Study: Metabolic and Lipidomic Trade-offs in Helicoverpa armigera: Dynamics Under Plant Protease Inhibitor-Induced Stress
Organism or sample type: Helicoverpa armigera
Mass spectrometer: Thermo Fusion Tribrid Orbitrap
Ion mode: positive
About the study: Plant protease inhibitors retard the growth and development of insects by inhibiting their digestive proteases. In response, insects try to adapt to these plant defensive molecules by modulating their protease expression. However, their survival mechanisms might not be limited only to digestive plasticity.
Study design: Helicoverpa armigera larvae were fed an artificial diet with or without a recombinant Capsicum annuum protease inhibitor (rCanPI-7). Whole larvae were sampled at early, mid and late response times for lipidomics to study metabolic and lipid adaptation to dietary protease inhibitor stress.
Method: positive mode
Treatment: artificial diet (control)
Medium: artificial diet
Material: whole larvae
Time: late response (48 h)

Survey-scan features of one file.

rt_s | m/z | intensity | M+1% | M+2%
723 | 263.237 | 3.5e5 | - | -
723 | 496.508 | 3.1e5 | - | -
723 | 281.247 | 2.8e5 | - | -
725 | 563.503 | 6.4e5 | - | -
725 | 605.550 | 3.5e5 | - | -
725 | 319.284 | 2.9e5 | - | -
726 | 593.513 | 7.0e5 | - | -
726 | 580.530 | 6.6e5 | 35 | -
726 | 463.146 | 6.0e5 | - | -
726 | 717.563 | 2.0e5 | - | -
728 | 560.540 | 3.3e5 | - | -
728 | 582.582 | 3.0e5 | - | -
728 | 338.277 | 2.6e5 | - | -
730 | 809.084 | 8.6e5 | 31 | -
730 | 596.561 | 6.2e5 | - | -
730 | 657.485 | 4.5e5 | 40 | -
730 | 1181.038 | 4.4e5 | 86 | -
730 | 578.550 | 3.3e5 | - | -
730 | 554.551 | 3.2e5 | - | -
730 | 545.493 | 2.0e5 | - | -
731 | 753.561 | 8.4e5 | - | -
731 | 824.557 | 6.7e5 | 66 | -
731 | 831.641 | 4.8e5 | - | -
731 | 759.602 | 3.7e5 | - | -
731 | 716.559 | 3.6e5 | - | -
731 | 756.635 | 3.5e5 | - | -
731 | 709.499 | 3.2e5 | - | -
731 | 446.119 | 2.8e5 | - | -
731 | 668.655 | 2.6e5 | - | -
731 | 452.482 | 2.5e5 | - | -
733 | 1187.749 | 5.6e5 | 51 | -
733 | 630.543 | 3.0e5 | 37 | -
733 | 1190.388 | 1.9e5 | - | -
733 | 780.634 | 1.8e5 | - | -
733 | 603.496 | 1.3e5 | - | -
735 | 598.540 | 5.6e5 | - | -
735 | 783.669 | 3.7e5 | - | -
735 | 782.665 | 3.6e5 | - | -
735 | 821.570 | 3.6e5 | - | -
735 | 447.116 | 2.6e5 | - | -
